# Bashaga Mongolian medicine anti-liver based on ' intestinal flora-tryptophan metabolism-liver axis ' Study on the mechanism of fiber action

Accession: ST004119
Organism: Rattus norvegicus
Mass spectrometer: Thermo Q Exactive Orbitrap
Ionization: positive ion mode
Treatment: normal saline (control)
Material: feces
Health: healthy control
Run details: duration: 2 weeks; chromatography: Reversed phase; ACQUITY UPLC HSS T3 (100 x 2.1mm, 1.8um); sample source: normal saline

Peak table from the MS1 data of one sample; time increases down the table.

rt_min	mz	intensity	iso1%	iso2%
8.42	395.2772	3.2e5	-	-
8.42	844.4901	2.2e5	-	-
8.42	485.3095	1.6e5	-	-
8.42	224.0118	1.2e5	-	-
8.42	265.1801	1.1e5	-	-
8.46	409.3315	8.7e5	-	-
8.46	361.2740	4.4e5	-	-
8.46	452.3137	3.6e5	-	-
8.46	457.3678	2.9e5	-	-
8.50	296.2587	1.3e6	-	-
8.50	515.3196	9.6e5	33	-
8.50	366.2852	9.5e5	-	-
8.50	313.2738	9.1e5	19	-
8.50	267.1957	8.2e5	-	-
8.50	775.4381	6.5e5	37	-
8.50	331.2844	5.8e5	-	-
8.50	351.2532	4.6e5	-	-
8.50	401.2691	4.2e5	-	-
8.50	132.0354	3.8e5	-	-
8.50	371.2407	3.8e5	-	-
8.50	482.3245	3.0e5	-	-
8.50	445.3686	2.8e5	-	-
8.50	399.2540	2.8e5	-	-
8.50	499.3402	2.5e5	-	-
8.50	151.0756	2.1e5	-	-
8.53	196.0171	2.1e6	-	-
8.53	128.9511	1.7e6	-	-
8.53	357.2790	1.5e6	24	-
8.53	153.0112	1.5e6	-	-
8.53	205.0173	1.4e6	-	-
8.53	111.9849	1.2e6	-	-
8.53	171.9932	1.1e6	-	-
8.53	178.9909	9.5e5	-	-
8.53	179.9857	8.4e5	-	-
8.53	155.9908	8.2e5	-	-
8.53	130.9667	8.1e5	-	-
8.53	166.9910	7.0e5	-	-
8.53	163.9909	6.8e5	-	-
8.53	411.3628	6.4e5	29	-
8.53	111.9688	6.4e5	-	-
8.53	167.9821	5.6e5	-	-
8.53	282.9106	5.5e5	-	-
8.53	363.2896	5.3e5	-	-
8.53	172.9565	4.7e5	-	-
8.53	131.9745	3.4e5	-	-
8.53	125.9645	3.3e5	-	-
8.53	354.9323	2.8e5	-	-
8.53	400.2612	2.8e5	-	-
8.53	433.3315	2.4e5	-	-
8.53	193.0068	2.0e5	-	-
8.53	205.1226	1.9e5	-	-
8.53	167.9862	1.7e5	-	-
8.53	191.1068	1.7e5	-	-
8.53	166.9546	1.6e5	-	-
8.53	174.9537	1.2e5	-	-
8.53	200.0129	1.1e5	-	-
8.57	501.3423	5.3e5	-	-
8.57	456.4415	3.5e5	-	-
8.57	395.2412	2.4e5	-	-
8.57	305.2477	2.1e5	-	-
8.57	337.2849	1.7e5	-	-
8.57	195.0202	1.2e5	-	-
8.60	303.1809	1.2e6	-	-
8.60	338.2694	1.2e6	-	-
8.60	121.0288	1.1e6	-	-
8.60	345.2044	7.1e5	39	-
8.60	200.2279	7.0e5	-	-
8.60	285.1703	6.6e5	-	-
8.60	353.1624	6.3e5	-	-
8.60	301.1411	5.3e5	-	-
8.60	212.1436	5.3e5	-	-
8.60	322.2592	4.1e5	-	-
8.60	394.1890	4.0e5	-	-
8.60	327.2142	2.8e5	-	-
8.60	286.2743	2.2e5	-	-
8.60	201.2357	2.1e5	-	-
8.60	413.3419	1.7e5	-	-
8.60	100.0145	1.4e5	-	-
8.60	111.0167	1.4e5	-	-
8.60	286.9067	1.2e5	-	-
8.60	401.3419	1.1e5	-	-
8.60	101.0715	1.0e5	-	-
8.64	344.2799	1.6e6	-	-
8.64	409.3468	1.2e6	-	-
8.64	487.3761	3.5e5	-	-
8.64	130.1543	2.8e5	-	-
8.64	797.4200	1.8e5	-	-
8.64	447.2907	1.7e5	-	-
8.64	233.1901	1.7e5	-	-
8.64	395.3676	1.4e5	-	-
8.64	188.9789	1.3e5	-	-
8.64	394.2898	1.2e5	-	-
8.64	319.2253	1.2e5	-	-
8.64	813.0310	1.2e5	-	-
8.68	441.3732	2.0e6	34	-
8.68	455.3525	1.9e6	30	-
8.68	247.2423	1.9e6	-	-
8.68	323.2735	1.4e6	-	-
8.68	149.1328	1.1e6	-	-
8.68	515.2786	1.1e6	-	-
8.68	163.1483	9.3e5	-	-
8.68	249.1851	8.5e5	-	-
8.68	263.2009	8.2e5	-	-
8.68	398.2205	7.8e5	-	-
8.68	135.1171	7.6e5	-	-
8.68	437.3418	7.4e5	-	-
8.68	195.1384	6.5e5	-	-
8.68	228.2325	6.1e5	-	-
8.68	647.4495	4.8e5	-	-
8.68	223.1696	4.5e5	-	-
8.68	121.1016	4.3e5	-	-
8.68	679.4749	3.6e5	-	-
8.68	205.1953	3.5e5	-	-
8.68	217.1956	3.2e5	-	-
8.68	303.2321	2.6e5	-	-
8.68	151.1121	2.0e5	-	-
8.68	221.1538	1.9e5	-	-
8.68	181.1226	1.9e5	-	-
8.68	377.2643	1.5e5	-	-
8.68	790.5155	1.5e5	-	-
8.68	147.1212	1.2e5	-	-
8.68	182.0225	1.1e5	-	-
8.68	461.7898	1.1e5	-	-
8.71	429.3193	1.2e6	-	-
8.71	413.3782	1.2e6	37	-
8.71	483.3452	1.1e6	-	-
8.71	455.3135	7.6e5	-	-
8.71	688.4838	6.5e5	-	-
8.71	397.3104	4.3e5	-	-
8.71	524.3717	3.4e5	-	-
8.71	181.9885	2.9e5	-	-
8.71	383.3676	2.0e5	-	-
8.71	338.3419	1.6e5	-	-
8.71	746.4895	1.3e5	-	-
8.71	101.5093	1.3e5	-	-
8.71	224.9885	1.1e5	-	-
8.75	644.4576	9.0e5	-	-
8.75	393.3199	4.6e5	-	-
8.75	413.3055	2.1e5	-	-
8.75	453.2986	1.8e5	-	-
8.75	329.2687	1.7e5	-	-
8.75	447.3472	1.6e5	-	-
8.79	112.5201	6.7e5	-	-
8.79	443.3162	5.5e5	-	-
8.79	441.2618	5.1e5	-	-
8.82	399.3261	9.8e5	32	-
8.82	261.2215	9.8e5	-	-
8.82	335.2581	9.4e5	-	-
8.82	357.3001	9.2e5	-	-
8.82	339.2896	6.5e5	-	-
8.82	536.3797	5.7e5	-	-
8.82	293.2113	4.8e5	-	-
8.82	450.3583	4.2e5	-	-
8.82	327.2511	3.7e5	-	-
8.82	243.2110	3.6e5	-	-
8.82	349.2950	3.0e5	-	-
8.82	325.2376	2.9e5	-	-
8.86	439.2468	1.6e6	-	-
8.86	541.3352	1.5e6	30	-
8.86	400.2155	1.2e6	-	-
8.86	403.2464	1.1e6	43	-
8.86	600.4321	1.0e6	-	-
8.86	427.3214	8.9e5	-	-
8.86	163.1484	7.3e5	-	-
8.86	199.1695	6.2e5	-	-
8.86	213.1851	6.1e5	-	-
8.86	227.2007	5.9e5	-	-
8.86	595.4209	5.7e5	-	-
8.86	181.1590	5.6e5	-	-
8.86	457.3678	5.5e5	-	-
8.86	832.5256	5.4e5	-	-
8.86	195.1748	5.3e5	-	-
8.86	167.1433	5.3e5	-	-
8.86	185.1540	5.0e5	-	-
8.86	153.1276	5.0e5	-	-
8.86	171.1382	4.9e5	-	-
8.86	209.1901	4.8e5	-	-
8.86	396.2046	4.5e5	-	-
8.86	139.1119	4.4e5	-	-
8.86	307.2268	4.3e5	-	-
8.86	157.1225	4.3e5	-	-
8.86	444.3225	4.3e5	37	-
8.86	291.2321	4.1e5	-	-
8.86	143.1069	3.1e5	-	-
8.86	125.0965	3.0e5	-	-
8.86	241.2164	2.8e5	-	-
8.86	107.0861	2.3e5	-	-
8.86	456.3169	2.2e5	-	-
8.86	425.3053	2.1e5	-	-
8.86	129.0913	2.0e5	-	-
8.89	467.3131	2.0e6	-	-
8.89	443.3526	1.9e6	25	-
8.89	429.3191	1.7e6	-	-
8.89	189.1640	1.6e6	-	-
8.89	205.0173	1.6e6	-	-
8.89	357.2790	1.5e6	27	-
8.89	203.1797	1.4e6	-	-
8.89	441.3372	1.4e6	35	-
8.89	152.9952	1.3e6	-	-
8.89	203.1432	1.3e6	-	-
8.89	498.3221	9.9e5	-	-
8.89	153.0112	9.7e5	-	-
8.89	175.1484	9.7e5	-	-
8.89	155.9938	9.1e5	-	-
8.89	191.1796	8.7e5	-	-
8.89	231.1746	8.4e5	-	-
8.89	481.2931	8.1e5	32	-
8.89	285.2425	6.9e5	-	-
8.89	133.1015	6.2e5	-	-
8.89	147.1171	6.1e5	-	-
8.89	207.1747	5.4e5	-	-
8.89	171.9933	5.3e5	-	-
8.89	177.1276	4.9e5	-	-
8.89	372.2901	4.9e5	-	-
8.89	161.1327	4.8e5	-	-
8.89	193.1591	4.8e5	-	-
8.89	397.3471	4.5e5	-	-
8.89	173.1328	4.5e5	-	-
8.89	515.3716	4.4e5	-	-
8.89	187.1485	4.2e5	-	-
8.89	217.1592	3.2e5	-	-
8.89	349.2349	3.0e5	-	-
8.89	119.0860	3.0e5	-	-
8.89	191.1435	2.7e5	-	-
8.89	379.3362	2.6e5	-	-
8.89	381.3155	2.5e5	-	-
8.89	123.1172	2.5e5	-	-
8.89	131.0858	2.2e5	-	-
8.89	459.3101	1.9e5	-	-
8.89	125.9645	1.7e5	-	-
8.89	167.9987	1.7e5	-	-
8.89	160.9838	1.6e5	-	-
8.89	149.0964	1.6e5	-	-
8.93	245.1902	1.7e6	-	-
8.93	551.3956	1.5e6	69	-
8.93	313.2527	1.3e6	-	-
8.93	497.3605	1.3e6	37	-
8.93	219.1746	1.2e6	-	-
8.93	331.2633	1.2e6	-	-
8.93	259.2059	9.6e5	-	-
8.93	217.1954	9.2e5	-	-
8.93	200.2279	8.6e5	23	-
8.93	531.3666	8.0e5	-	-
8.93	573.4085	7.9e5	-	-
8.93	349.2741	7.9e5	-	-
8.93	468.3838	7.7e5	-	-
8.93	647.4497	7.2e5	31	-
8.93	629.4751	6.0e5	48	-
8.93	233.1902	6.0e5	-	-
8.93	215.1797	5.9e5	-	-
8.93	465.2984	5.8e5	-	-
8.93	205.1590	5.7e5	-	-
8.93	201.1640	5.7e5	-	-
8.93	159.1170	5.4e5	-	-
8.93	398.2412	5.4e5	-	-
8.93	121.1016	4.9e5	-	-
8.93	833.4802	4.9e5	40	-
8.93	747.4429	4.9e5	51	-
8.93	339.2685	4.8e5	-	-
8.93	517.2908	4.8e5	27	-
8.93	375.2897	4.5e5	-	-
8.93	345.2801	4.5e5	-	-
8.93	145.1015	4.2e5	-	-
8.93	445.2775	3.8e5	-	-
8.93	805.4843	3.5e5	45	-
8.93	645.4324	3.4e5	-	-
8.93	503.3351	3.4e5	-	-
8.93	643.4910	3.2e5	-	-
8.93	435.4445	3.2e5	-	-
8.93	263.2007	3.0e5	-	-
8.93	109.1018	3.0e5	-	-
8.93	491.3734	3.0e5	-	-
8.93	513.3548	2.9e5	-	-
8.93	679.4762	2.9e5	-	-
8.93	499.3769	2.9e5	-	-
8.93	586.4174	2.8e5	-	-
8.93	186.2221	2.8e5	-	-
8.93	215.9837	2.7e5	-	-
8.93	381.3523	2.4e5	-	-
8.93	891.5749	2.3e5	-	-
8.93	229.1953	2.3e5	-	-
8.93	870.0643	2.2e5	-	-
8.93	417.2440	2.1e5	-	-
8.93	471.3460	2.0e5	-	-
8.93	558.3850	2.0e5	-	-
8.93	336.2382	1.8e5	-	-
8.93	229.2722	1.7e5	-	-
8.93	285.2216	1.6e5	-	-
8.93	113.5189	1.6e5	-	-
8.93	603.3651	1.2e5	-	-
8.93	384.2381	1.2e5	-	-
8.96	529.3823	1.9e6	53	-
8.96	385.3104	1.0e6	-	-
8.96	517.3343	4.2e5	-	-
8.96	495.3444	3.1e5	-	-
8.96	133.0332	2.3e5	-	-
9.00	593.3322	9.6e5	-	-
9.00	592.3257	9.5e5	-	-
9.00	405.3000	4.6e5	-	-
9.00	132.0354	4.0e5	-	-
9.00	224.0563	2.3e5	-	-
9.04	507.3692	2.0e6	56	-
9.04	393.2999	1.9e6	-	-
9.04	607.4547	1.0e6	-	-
9.04	263.1578	6.0e5	-	-
9.04	509.8470	5.9e5	65	-
9.04	585.4725	5.4e5	-	-
9.04	567.4620	4.7e5	-	-
9.04	400.3293	2.2e5	-	-
9.04	100.0117	2.0e5	-	-
9.04	850.5294	1.8e5	-	-
9.07	389.2686	9.6e5	-	-
9.07	110.5222	8.2e5	-	-
9.07	487.8339	8.0e5	53	-
9.07	295.2634	5.9e5	-	-
9.07	476.8428	4.7e5	-	-
9.07	473.3091	4.3e5	-	-
9.07	529.3347	3.0e5	-	-
9.07	546.3534	2.5e5	-	-
9.07	327.2896	2.5e5	-	-
9.07	892.0766	2.1e5	-	-
9.07	869.5626	1.9e5	-	-
9.07	412.2555	1.9e5	-	-
9.07	391.2847	1.6e5	-	-
9.07	281.2115	1.4e5	-	-
9.07	359.7034	1.4e5	-	-
9.11	371.2947	1.9e6	23	-
9.11	365.2688	1.4e6	-	-
9.11	310.2741	9.0e5	-	-
9.11	293.2476	8.5e5	-	-
9.11	499.3243	5.1e5	34	-
9.11	262.1440	1.2e5	-	-
9.15	465.8208	1.2e6	-	-
9.15	429.2826	8.2e5	-	-
9.15	454.8297	6.7e5	-	-
9.15	697.5221	5.9e5	-	-
9.15	908.6523	5.7e5	-	-
9.15	847.5490	3.8e5	71	-
9.15	803.5226	3.7e5	77	-
9.15	825.5361	2.7e5	112	-
9.15	806.0012	1.9e5	-	-
9.15	828.5149	1.8e5	-	-
9.15	140.9514	1.5e5	-	-
9.15	439.3211	1.4e5	-	-
9.15	101.5093	1.4e5	-	-
9.15	784.4893	1.1e5	-	-
9.18	443.8075	1.9e6	40	-
9.18	263.2372	1.8e6	-	-
9.18	864.6252	1.4e6	40	-
9.18	432.8166	1.3e6	40	-
9.18	441.2618	1.2e6	-	-
9.18	432.2673	1.0e6	15	-
9.18	309.2425	8.5e5	-	-
9.18	359.2948	8.3e5	-	-
9.18	112.5193	7.6e5	-	-
9.18	411.3260	7.4e5	-	-
9.18	309.2787	4.8e5	-	-
9.18	484.4726	4.4e5	-	-
9.18	359.2018	4.2e5	-	-
9.18	596.4337	3.8e5	-	-
9.18	717.3958	2.8e5	54	-
9.18	782.0113	2.8e5	-	-
9.18	453.3356	2.6e5	-	-
9.18	759.4968	2.5e5	98	-
9.18	473.3264	2.2e5	-	-
9.18	541.8125	1.8e5	-	-
9.18	737.9856	1.8e5	-	-
9.18	761.9734	1.4e5	-	-
9.18	429.3734	1.4e5	-	-
9.18	587.3834	1.1e5	-	-
9.22	421.7943	8.2e5	-	-
9.22	255.0840	5.4e5	-	-
9.25	380.3008	1.9e6	18	-
9.25	385.2562	8.4e5	-	-
9.25	311.2581	1.9e5	-	-
9.25	101.0715	1.7e5	-	-
9.29	247.2058	2.0e6	-	-
9.29	233.1902	1.9e6	-	-
9.29	177.1640	1.7e6	-	-
9.29	201.1640	1.4e6	-	-
9.29	215.1796	1.4e6	-	-
9.29	365.3205	1.4e6	-	-
9.29	149.1327	1.3e6	-	-
9.29	501.3395	1.3e6	-	-
9.29	591.3171	1.3e6	-	-
9.29	245.1901	1.3e6	-	-
9.29	175.1484	1.3e6	-	-
9.29	195.1747	1.2e6	-	-
9.29	229.1952	1.2e6	-	-
9.29	191.1795	1.1e6	-	-
9.29	205.1589	1.1e6	-	-
9.29	497.3605	1.1e6	-	-
9.29	133.1014	9.8e5	-	-
9.29	163.1483	9.7e5	-	-
9.29	161.1326	8.8e5	-	-
9.29	147.1170	8.4e5	-	-
9.29	187.1484	8.1e5	-	-
9.29	135.1171	6.5e5	-	-
9.29	119.0860	6.4e5	-	-
9.29	781.5323	6.1e5	40	-
